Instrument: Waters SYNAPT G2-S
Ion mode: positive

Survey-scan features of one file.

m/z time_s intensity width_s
565.282 152 1.6e4 17
236.168 152 1.4e4 161
461.199 152 1.2e4 34
326.196 152 7.7e3 33
371.131 152 6.6e3 46
302.196 157 8.2e4 17
273.167 157 2.2e4 24
162.056 157 1.0e4 29
225.110 161 1.7e5 17
146.061 161 2.9e4 17
381.117 161 2.1e4 17
421.204 161 1.6e4 29
195.138 161 1.6e4 29
239.089 161 1.4e4 21
149.097 161 1.4e4 17
107.050 161 1.2e4 17
213.147 161 1.0e4 22
416.249 161 8.0e3 38
229.141 161 7.8e3 41
167.107 161 7.3e3 17
367.136 161 6.9e3 17
334.092 166 2.7e4 22
505.225 166 2.5e4 17
369.152 166 1.5e4 17
500.269 166 9.9e3 22
425.142 166 8.8e3 29
241.105 166 8.6e3 21
266.103 166 7.5e3 21
238.108 169 1.2e4 33
220.097 169 8.0e3 24
235.169 174 1.0e5 16
374.085 174 6.9e4 21
130.066 174 6.7e4 16
199.022 174 6.3e4 16
232.986 174 5.4e4 24
491.227 174 5.1e4 24
451.193 174 2.7e4 16
429.211 174 2.4e4 21
177.128 174 2.3e4 16
253.180 174 1.4e4 16
